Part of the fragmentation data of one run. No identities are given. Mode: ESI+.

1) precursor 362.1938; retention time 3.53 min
# m/e;Abundance
105.032;690
111.045;448
139.115;401
161.061;328
163.077;513
181.048;336
205.018;293
209.038;297
227.062;478
245.070;293
342.171;340
345.140;370
362.195;999

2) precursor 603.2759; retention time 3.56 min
# m/e;Abundance
209.050;24
211.170;22
227.060;386
228.063;40
233.077;45
245.071;488
246.075;56
263.082;379
264.085;37
395.209;68
415.168;999
416.171;200
417.177;42
433.179;31

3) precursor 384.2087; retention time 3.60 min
# m/e;Abundance
99.044;184
107.049;168
158.997;116
209.057;123
209.115;114
263.282;135
365.197;252
366.199;189
381.196;131
381.224;154
382.230;159
384.206;999

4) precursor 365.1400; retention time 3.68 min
# m/e;Abundance
301.145;145
347.193;138
349.204;341
363.147;134
363.187;397
363.214;371
365.139;999

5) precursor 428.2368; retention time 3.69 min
# m/e;Abundance
89.060;18
105.033;10
149.060;15
174.067;12
225.144;10
232.075;25
233.070;18
277.094;14
409.175;13
425.223;18
425.265;11
425.727;43
426.234;19
428.236;999

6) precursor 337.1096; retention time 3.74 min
# m/e;Abundance
105.034;999
106.037;86
145.018;357
149.061;234
160.992;739
163.030;203
179.003;536
197.014;386
207.056;243
215.025;189
230.072;919
249.046;350
267.057;482
285.068;211

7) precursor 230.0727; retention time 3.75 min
# m/e;Abundance
77.039;98
105.034;843
106.038;60
117.002;62
145.018;107
147.984;138
149.061;290
160.993;999
161.995;81
163.028;65
165.996;76
179.003;857
197.014;531
215.025;245

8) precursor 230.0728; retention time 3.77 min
# m/e;Abundance
105.034;999
106.037;78
145.020;61
147.986;136
149.061;286
150.066;55
160.992;752
161.996;73
163.027;65
165.995;67
179.003;572
184.008;56
197.014;430
215.025;238

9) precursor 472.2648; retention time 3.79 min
# m/e;Abundance
149.059;16
160.991;17
233.081;155
261.113;165
262.121;16
263.130;63
264.134;16
265.145;53
267.121;29
283.088;15
469.253;35
469.762;30
470.250;23
472.265;999

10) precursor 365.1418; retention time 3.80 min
# m/e;Abundance
163.076;75
165.058;78
195.101;71
205.085;109
233.080;71
249.146;89
251.129;999
265.141;93
293.143;138
309.170;69
349.205;457
363.184;303
363.221;143
365.140;380

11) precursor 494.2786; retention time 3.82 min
# m/e;Abundance
177.115;10
233.078;12
245.073;7
251.166;11
281.176;7
283.158;15
491.272;25
491.769;20
492.275;14
494.279;999

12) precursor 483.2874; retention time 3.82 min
# m/e;Abundance
89.060;693
133.087;999
134.091;93
144.078;206
166.092;152
177.113;437
188.105;75
221.142;127
233.082;154
275.130;86
277.106;220
419.229;84
463.268;71
481.257;248

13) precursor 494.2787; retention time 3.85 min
# m/e;Abundance
89.062;35
124.082;24
133.086;35
149.061;26
160.993;31
179.005;28
233.078;77
245.069;28
267.166;34
281.143;33
303.041;24
315.239;27
491.262;40
494.279;999

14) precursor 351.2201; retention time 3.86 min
# m/e;Abundance
105.031;60
189.050;71
207.056;79
233.077;138
233.117;68
235.097;474
236.103;48
277.107;166
293.177;94
332.226;134
333.209;117
349.167;352
349.203;195
351.217;999

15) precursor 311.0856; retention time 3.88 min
# m/e;Abundance
92.050;136
108.045;330
127.051;27
141.055;28
154.063;98
155.070;59
156.013;409
156.078;999
157.081;67
173.060;81
218.026;106
230.082;44
245.107;126
311.085;189

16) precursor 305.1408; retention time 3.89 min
# m/e;Abundance
105.035;76
121.105;50
122.062;64
160.993;274
161.996;40
179.002;306
179.133;107
197.013;102
209.072;70
215.026;69
265.039;56
288.202;118
305.141;999

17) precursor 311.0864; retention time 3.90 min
# m/e;Abundance
92.050;202
108.045;415
127.052;43
141.054;32
154.063;113
155.071;58
156.013;365
156.078;999
157.082;77
173.059;108
218.026;72
230.083;47
245.107;122
311.086;136

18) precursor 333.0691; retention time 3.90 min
# m/e;Abundance
149.060;435
155.039;351
160.992;412
173.051;759
179.005;999
191.062;513
197.016;650
209.074;231
209.127;284
215.027;252
223.099;234
265.145;294
331.158;245
333.068;999

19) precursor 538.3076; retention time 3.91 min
# m/e;Abundance
133.087;9
164.077;5
233.087;8
277.108;17
337.110;6
443.168;6
477.258;20
478.259;6
535.296;31
535.806;14
536.305;6
538.307;999

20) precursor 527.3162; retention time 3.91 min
# m/e;Abundance
89.060;464
107.048;61
121.065;108
133.088;515
144.077;115
177.113;495
181.055;88
233.087;60
271.060;81
277.109;999
278.115;143
293.073;69
305.143;60
525.288;108

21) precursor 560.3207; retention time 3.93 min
# m/e;Abundance
133.087;9
177.115;9
233.086;6
351.221;5
557.309;13
557.812;9
560.321;999

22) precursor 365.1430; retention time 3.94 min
# m/e;Abundance
105.033;219
149.099;99
160.993;283
179.004;307
197.014;214
215.029;131
279.166;97
307.152;145
307.188;137
347.187;213
349.204;486
363.187;390
363.221;201
365.143;999

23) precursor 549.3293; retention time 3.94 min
# m/e;Abundance
89.061;273
133.087;354
144.078;213
166.093;74
177.113;214
221.143;99
233.083;115
249.153;49
337.112;999
338.112;246
391.202;39
435.223;46
479.260;40
546.300;57

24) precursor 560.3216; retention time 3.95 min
# m/e;Abundance
89.060;38
133.089;28
177.116;26
233.084;19
249.151;45
277.105;16
337.110;136
338.115;27
349.202;19
351.185;16
351.217;14
557.316;21
557.818;17
560.322;999

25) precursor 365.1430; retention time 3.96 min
# m/e;Abundance
105.036;186
160.994;333
249.147;170
251.131;150
263.061;196
281.073;192
299.087;293
309.172;151
347.190;428
349.203;522
363.149;181
363.184;778
363.221;999
365.145;989

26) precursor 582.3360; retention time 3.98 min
# m/e;Abundance
89.061;9
149.062;9
177.114;9
237.111;9
267.162;8
277.099;9
337.114;10
365.143;15
365.204;10
367.219;15
579.332;17
579.836;9
580.328;13
582.336;999

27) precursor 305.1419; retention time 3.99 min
# m/e;Abundance
145.103;38
160.993;143
179.003;124
197.014;109
211.074;35
215.025;48
237.114;53
247.088;35
303.166;50
305.142;999

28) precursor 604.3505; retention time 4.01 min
# m/e;Abundance
89.061;7
144.080;12
177.116;6
289.146;5
337.117;6
365.146;9
391.180;7
391.222;10
393.193;7
439.188;7
601.340;29
601.840;6
602.343;7
604.350;999

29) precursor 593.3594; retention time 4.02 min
# m/e;Abundance
89.060;190
107.050;112
133.089;330
144.077;76
177.115;188
221.143;116
307.175;227
343.174;999
344.177;270
349.194;95
365.146;166
467.254;116
590.329;93
591.329;184

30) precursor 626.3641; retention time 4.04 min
# m/e;Abundance
133.090;10
144.078;11
290.943;9
393.979;12
479.001;10
540.025;9
541.026;51
542.020;13
559.036;21
622.041;23
623.048;530
623.354;19
624.046;123
626.365;999

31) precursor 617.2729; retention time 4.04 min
# m/e;Abundance
89.061;34
133.088;69
177.115;30
331.961;44
393.977;104
395.975;32
413.986;61
415.981;55
455.996;49
476.010;80
478.000;141
540.020;453
558.029;126
617.275;999

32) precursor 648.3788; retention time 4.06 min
# m/e;Abundance
133.088;17
335.191;6
337.113;52
338.119;7
645.371;11
645.874;8
646.359;7
648.379;999

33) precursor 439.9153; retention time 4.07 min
# m/e;Abundance
169.053;69
181.055;87
227.097;77
233.083;999
233.157;292
234.089;67
245.113;71
249.149;67
267.128;77
437.180;66
437.264;763
437.907;433
438.250;495
439.916;290

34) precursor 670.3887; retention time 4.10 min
# m/e;Abundance
133.091;16
144.075;5
166.093;6
177.114;11
188.104;7
349.177;8
349.198;9
352.214;6
407.192;5
667.377;19
667.876;8
668.385;11
670.388;999

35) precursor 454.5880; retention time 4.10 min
# m/e;Abundance
133.090;234
145.024;149
149.059;212
233.076;460
249.147;381
251.083;191
419.230;144
435.282;492
451.268;283
452.276;999
452.913;454

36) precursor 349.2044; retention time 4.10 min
# m/e;Abundance
105.035;30
107.086;34
149.060;44
158.100;35
159.120;33
164.107;30
207.102;34
207.135;43
333.201;29
347.157;55
347.187;103
349.204;999

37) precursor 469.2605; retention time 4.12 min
# m/e;Abundance
89.061;152
153.070;43
166.091;44
218.099;100
233.072;127
251.080;48
261.111;100
270.866;44
325.138;43
351.189;60
449.259;92
466.262;97
467.262;499
469.262;999

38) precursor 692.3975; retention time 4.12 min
# m/e;Abundance
89.059;13
133.086;8
337.107;14
349.169;8
349.200;14
350.210;10
351.184;9
351.223;11
365.194;9
377.162;15
622.035;9
689.376;16
689.880;14
692.397;999

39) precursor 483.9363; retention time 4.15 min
# m/e;Abundance
133.087;40
177.112;61
189.047;40
233.075;81
240.112;52
249.147;48
261.113;58
277.097;64
308.167;41
463.270;48
481.274;99
481.932;277
482.267;197
483.934;999

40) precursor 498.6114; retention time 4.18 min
# m/e;Abundance
89.059;389
124.081;331
133.088;999
144.078;538
177.118;464
233.075;372
289.145;470
293.174;293
321.141;269
439.216;307
496.251;416
496.309;286
496.606;610
496.936;617

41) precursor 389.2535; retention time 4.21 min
# m/e;Abundance
135.080;38
155.104;46
173.095;33
191.103;54
217.083;999
218.083;67
233.077;63
235.093;51
277.104;31
343.195;48
371.193;39
387.182;38
387.241;91
389.255;753

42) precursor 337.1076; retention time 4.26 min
# m/e;Abundance
109.099;20
117.069;18
151.075;17
195.033;19
197.012;15
215.025;17
335.186;999
337.106;161

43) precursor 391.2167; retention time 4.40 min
# m/e;Abundance
83.085;52
97.064;36
99.045;31
160.990;45
165.126;32
179.003;37
195.111;67
237.125;31
373.200;76
389.191;139
391.213;999

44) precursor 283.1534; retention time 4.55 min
# m/e;Abundance
105.034;194
106.036;37
109.052;34
133.101;48
160.989;40
185.019;40
195.013;79
203.032;82
225.050;43
243.061;46
283.153;999

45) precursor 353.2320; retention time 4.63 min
# m/e;Abundance
91.053;34
105.033;43
119.090;29
160.992;80
179.002;107
197.011;41
221.116;40
351.214;489
351.263;32
353.230;999

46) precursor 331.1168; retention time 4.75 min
# m/e;Abundance
105.032;78
107.086;56
121.100;56
147.117;36
149.058;41
153.058;31
216.124;33
331.116;999

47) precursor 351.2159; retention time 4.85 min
# m/e;Abundance
93.067;47
125.095;47
130.075;47
133.100;45
160.988;104
175.109;55
193.071;51
269.109;55
349.200;298
349.244;60
351.214;999

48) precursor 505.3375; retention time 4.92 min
# m/e;Abundance
95.049;33
107.085;36
135.080;44
151.108;37
229.074;33
261.106;46
267.160;45
277.073;33
503.262;77
503.304;163
505.338;999

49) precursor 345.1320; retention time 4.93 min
# m/e;Abundance
102.090;68
105.033;289
127.110;60
135.043;168
149.061;159
163.075;220
179.069;130
184.169;223
212.201;195
239.104;50
240.232;154
293.215;38
345.131;999

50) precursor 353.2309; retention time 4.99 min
# m/e;Abundance
105.033;75
133.065;48
133.101;34
160.986;46
179.000;56
197.015;35
309.250;54
333.208;65
351.216;999
353.226;212

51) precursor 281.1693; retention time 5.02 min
# m/e;Abundance
105.032;86
105.070;67
107.048;271
117.068;85
123.043;103
129.068;85
133.064;292
165.069;69
183.080;135
199.075;235
211.075;999
212.077;91
213.089;119
225.091;71

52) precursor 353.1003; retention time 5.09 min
# m/e;Abundance
105.034;66
145.103;87
149.013;47
160.990;54
163.113;44
333.168;50
351.214;354
353.100;999

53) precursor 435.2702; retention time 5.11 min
# m/e;Abundance
109.065;27
149.098;27
163.077;26
179.002;23
205.124;25
249.142;23
319.189;26
335.181;41
432.280;154
433.218;104
433.257;229
435.275;999

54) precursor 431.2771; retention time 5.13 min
# m/e;Abundance
93.069;553
105.030;495
123.114;693
125.095;905
149.059;414
165.089;400
171.105;634
189.111;599
227.130;769
233.076;481
243.159;589
245.137;999
335.179;581
429.227;396

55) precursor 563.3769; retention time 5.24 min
# m/e;Abundance
253.068;23
261.116;26
262.117;19
323.184;23
337.110;35
371.204;28
381.275;25
447.265;17
505.291;18
560.336;17
561.343;148
563.374;999

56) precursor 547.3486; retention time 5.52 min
# m/e;Abundance
107.084;75
171.097;105
227.130;110
233.080;224
261.105;162
279.154;69
307.092;583
308.096;108
335.211;126
337.103;999
338.105;344
529.327;65
545.296;157
545.357;442

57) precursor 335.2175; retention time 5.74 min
# m/e;Abundance
79.053;27
149.058;26
160.986;42
195.096;89
197.005;27
229.075;26
231.087;39
247.088;30
294.245;29
335.218;999

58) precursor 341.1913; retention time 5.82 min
# m/e;Abundance
105.032;336
163.075;174
269.135;131
285.126;139
341.190;999

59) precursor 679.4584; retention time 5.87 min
# m/e;Abundance
184.070;21
335.217;48
337.102;40
338.107;22
363.112;22
365.130;115
365.222;22
381.125;27
415.277;102
416.283;29
677.393;128
677.440;91
677.887;88
679.457;999

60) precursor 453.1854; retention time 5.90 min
# m/e;Abundance
105.031;61
149.057;162
160.990;25
167.105;15
179.000;21
249.040;19
263.163;15
334.094;20
453.186;999

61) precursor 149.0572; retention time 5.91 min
# m/e;Abundance
77.037;303
78.040;22
81.032;13
95.047;69
105.032;999
106.035;74
149.057;173

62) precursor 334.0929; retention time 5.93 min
# m/e;Abundance
77.037;24
105.031;621
106.035;50
149.057;999
150.061;98
160.989;279
161.992;18
178.999;217
180.003;17
197.010;161
215.020;79
249.041;38
267.051;43
285.063;17

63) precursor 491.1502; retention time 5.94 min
# m/e;Abundance
105.031;597
149.057;872
150.061;90
160.989;152
178.999;125
197.010;87
249.041;91
267.051;99
334.093;999
335.096;105
371.078;227
389.088;73
475.104;531
476.107;148

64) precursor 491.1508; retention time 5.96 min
# m/e;Abundance
105.031;606
149.057;904
150.061;97
160.989;168
178.999;127
197.009;109
249.041;82
267.051;110
334.093;999
335.095;105
371.078;205
389.090;68
475.103;513
476.106;148

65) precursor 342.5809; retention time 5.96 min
# m/e;Abundance
105.032;999
106.035;131
149.058;806
150.062;86
160.990;108
163.075;132
178.996;89
197.010;73
212.983;54
220.989;68
238.996;67
265.017;89
337.200;69
340.252;101

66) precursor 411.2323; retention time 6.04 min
# m/e;Abundance
105.031;21
133.063;162
147.113;33
149.058;34
159.113;30
411.232;999

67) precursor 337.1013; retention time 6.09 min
# m/e;Abundance
71.086;27
95.083;44
105.031;72
125.093;36
149.057;67
155.036;26
160.988;45
201.074;34
209.114;31
211.060;49
229.076;29
243.086;24
319.192;100
337.100;999

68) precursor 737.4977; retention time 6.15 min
# m/e;Abundance
426.227;8
674.297;22
734.319;51
734.414;11
734.468;11
735.315;19
735.425;14
735.486;12
737.498;999

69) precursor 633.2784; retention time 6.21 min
# m/e;Abundance
87.041;47
133.082;67
253.134;96
313.275;49
320.135;224
321.140;62
337.099;122
338.110;51
403.209;51
621.749;59
630.755;59
631.262;144
631.345;105
633.276;999

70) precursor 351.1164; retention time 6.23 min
# m/e;Abundance
91.053;53
93.068;41
276.995;58
311.188;66
349.189;61
351.117;999

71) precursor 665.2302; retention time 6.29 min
# m/e;Abundance
149.060;33
333.196;38
337.100;968
338.104;193
351.116;999
352.121;208
357.143;113
623.352;29
650.637;39
657.361;31
661.629;35
661.870;40
662.294;52
663.421;489

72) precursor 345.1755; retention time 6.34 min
# m/e;Abundance
105.029;63
158.976;26
163.072;44
215.040;139
216.046;27
233.049;163
234.050;20
289.113;642
290.116;68
345.175;999

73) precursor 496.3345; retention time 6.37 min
# m/e;Abundance
86.094;64
104.104;272
105.108;12
124.998;66
163.073;13
166.059;10
184.070;999
185.072;60
258.105;16
313.268;49
314.272;15
478.326;39
479.325;20
496.335;139

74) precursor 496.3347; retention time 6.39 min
# m/e;Abundance
86.094;48
104.105;213
105.112;24
124.997;73
166.060;36
184.070;999
185.072;63
258.104;25
313.271;57
419.254;30
479.331;21
493.278;28
493.308;23
496.330;116

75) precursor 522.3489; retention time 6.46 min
# m/e;Abundance
89.055;46
121.100;50
124.997;110
184.070;999
185.073;71
293.203;45
315.187;53
339.281;84
407.197;73
519.319;89
520.320;87

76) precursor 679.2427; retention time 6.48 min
# m/e;Abundance
163.072;12
335.182;12
335.216;37
337.099;999
337.153;12
337.197;55
338.103;205
339.106;31
365.131;714
366.134;171
367.137;22
676.393;122
676.896;78
677.397;36

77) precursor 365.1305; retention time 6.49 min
# m/e;Abundance
77.036;7
105.030;117
106.033;20
160.988;16
163.072;24
164.075;8
178.998;17
197.008;7
215.017;8
365.129;999

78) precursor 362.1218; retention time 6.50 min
# m/e;Abundance
77.036;43
105.030;999
106.035;80
137.095;14
160.987;152
161.992;15
163.071;408
164.075;57
178.998;143
197.008;130
215.016;49
243.058;18
341.066;20
359.077;24

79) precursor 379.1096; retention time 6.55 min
# m/e;Abundance
69.070;10
105.030;947
106.035;75
145.039;11
163.072;999
164.075;126
165.082;10
335.185;11
379.106;21

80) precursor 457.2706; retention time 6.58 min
# m/e;Abundance
136.918;225
154.928;140
172.940;43
190.948;36
313.158;26
333.135;124
334.140;27
351.146;100
352.145;24
369.155;169
370.159;36
454.186;89
455.188;46
457.270;999

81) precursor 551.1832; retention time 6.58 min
# m/e;Abundance
105.031;159
149.056;999
150.060;97
151.064;10
163.070;14
193.082;62
333.091;38
431.161;16
548.378;65
549.329;13
549.372;14

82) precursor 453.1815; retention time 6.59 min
# m/e;Abundance
97.099;26
136.919;308
154.929;153
172.941;71
190.949;53
331.145;39
333.137;170
351.145;141
365.147;26
369.155;124
371.154;38
387.167;45
430.199;47
453.182;999

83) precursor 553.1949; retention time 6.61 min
# m/e;Abundance
105.030;41
106.047;85
149.056;107
175.071;22
221.074;38
233.073;21
239.085;21
333.087;250
334.093;47
335.093;20
388.299;22
550.646;23
551.308;28
553.195;999

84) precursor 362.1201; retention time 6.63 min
# m/e;Abundance
77.036;17
105.030;999
106.033;78
160.987;253
161.990;20
163.071;580
164.074;67
178.997;222
180.001;14
197.007;135
215.018;62
243.094;92
277.069;15
341.063;20

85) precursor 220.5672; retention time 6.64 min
# m/e;Abundance
77.035;171
81.030;60
105.030;999
116.998;80
132.970;89
147.978;99
160.987;985
161.989;83
165.988;93
178.997;701
179.999;62
197.006;399
199.039;80
215.016;177

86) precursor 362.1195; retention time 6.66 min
# m/e;Abundance
77.035;25
105.030;999
106.033;83
160.986;242
161.990;16
163.071;497
164.074;65
178.997;205
180.000;15
197.007;122
198.009;16
215.017;67
243.092;102
277.066;17

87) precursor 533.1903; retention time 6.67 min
# m/e;Abundance
105.030;977
149.055;94
160.986;142
163.071;999
164.074;107
178.997;111
197.007;75
301.102;232
362.120;432
381.093;333
399.103;365
503.128;810
504.132;220
521.137;134

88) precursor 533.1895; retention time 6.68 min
# m/e;Abundance
105.030;731
149.055;172
160.987;99
163.071;999
164.074;127
301.102;287
362.118;562
381.093;318
382.096;78
399.103;331
503.127;953
504.131;314
505.133;73
521.137;117

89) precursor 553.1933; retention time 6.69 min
# m/e;Abundance
89.057;30
121.060;61
133.082;57
163.071;30
177.105;25
333.087;270
334.091;31
431.161;162
432.167;26
549.975;29
550.304;27
551.309;200
551.644;132
553.193;999

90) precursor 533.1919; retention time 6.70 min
# m/e;Abundance
105.030;817
160.987;124
163.071;957
164.075;106
178.998;95
197.008;72
301.103;301
362.120;555
381.095;385
399.105;392
400.108;89
503.129;999
504.133;291
521.140;205

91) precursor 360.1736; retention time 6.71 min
# m/e;Abundance
77.036;15
105.030;999
106.034;65
160.987;229
161.990;15
163.071;643
164.074;49
178.997;189
197.008;163
215.018;51
283.022;27
295.078;22
301.031;21
319.042;22

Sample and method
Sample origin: Homo sapiens
MS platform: maXis
Run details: clinical group: pregnant; method: C18 RP-UHPLC, positive, Bruker maXis Impact; material: rectal swab; treatment: after probiotic supplement
Data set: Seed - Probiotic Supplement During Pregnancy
